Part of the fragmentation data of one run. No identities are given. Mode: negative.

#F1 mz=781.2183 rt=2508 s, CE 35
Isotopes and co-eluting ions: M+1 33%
<peaks>
[737.3124]=767
[738.3683]=999
</peaks>

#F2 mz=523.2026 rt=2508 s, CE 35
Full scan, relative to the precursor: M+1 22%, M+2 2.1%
<peaks>
[155.0444]=43
[199.0347]=343
[241.1482]=38
[271.0327]=53
[301.1484]=189
[361.1116]=999
</peaks>

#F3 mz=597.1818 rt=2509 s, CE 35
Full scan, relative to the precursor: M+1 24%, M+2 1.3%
<peaks>
[357.1749]=999
[369.3064]=21
[387.1752]=780
[399.0851]=25
[417.2126]=298
[441.2250]=36
[459.1440]=214
[477.1537]=964
[489.2375]=183
[507.2374]=95
[561.2763]=37
[579.2017]=227
</peaks>

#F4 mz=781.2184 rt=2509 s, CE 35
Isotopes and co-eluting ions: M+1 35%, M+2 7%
<peaks>
[737.2599]=999
</peaks>

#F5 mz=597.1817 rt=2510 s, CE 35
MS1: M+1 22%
<peaks>
[357.2386]=999
[369.2661]=23
[387.2568]=763
[417.2590]=293
[429.3040]=31
[459.2816]=209
[477.2150]=923
[489.2639]=166
[507.1663]=85
[561.0958]=22
[578.7653]=25
[579.3665]=182
</peaks>

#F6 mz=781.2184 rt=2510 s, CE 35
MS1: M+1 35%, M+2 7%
<peaks>
[661.2518]=21
[737.2678]=842
[738.2977]=999
</peaks>

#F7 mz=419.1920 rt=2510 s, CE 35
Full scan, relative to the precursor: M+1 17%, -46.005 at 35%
<peaks>
[201.0561]=26
[211.2338]=21
[239.2361]=27
[345.3734]=999
[365.3073]=90
[373.2183]=38
[383.3698]=226
[401.3977]=57
</peaks>

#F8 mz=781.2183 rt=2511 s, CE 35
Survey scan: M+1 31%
<peaks>
[737.2612]=999
</peaks>

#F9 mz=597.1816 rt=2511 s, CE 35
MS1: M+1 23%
<peaks>
[357.1861]=999
[369.2120]=30
[387.1726]=819
[399.1995]=20
[417.2960]=327
[447.2750]=24
[459.2918]=200
[477.2247]=913
[489.2894]=164
[507.2349]=84
[561.2450]=27
[579.2831]=151
</peaks>

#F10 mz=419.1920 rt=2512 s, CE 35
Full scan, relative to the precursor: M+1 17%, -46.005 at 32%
<peaks>
[201.0740]=29
[239.1744]=32
[327.3113]=20
[345.2632]=999
[347.3023]=20
[365.2216]=68
[375.3338]=35
[383.4079]=232
[400.8757]=33
</peaks>

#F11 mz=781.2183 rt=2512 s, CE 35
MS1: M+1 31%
<peaks>
[661.3106]=23
[737.3013]=751
[738.3065]=999
</peaks>

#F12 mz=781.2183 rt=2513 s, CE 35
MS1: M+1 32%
<peaks>
[737.2590]=999
</peaks>

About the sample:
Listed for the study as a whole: Petroselinum crispum, blank sample
MS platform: LTQ-FT (Thermo Fisher Scientific)
Run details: tissue: root; treatment: cultivation shelf grown; organism: Petroselinum crispum
Data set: LC-MS analysis of parsley
Accession: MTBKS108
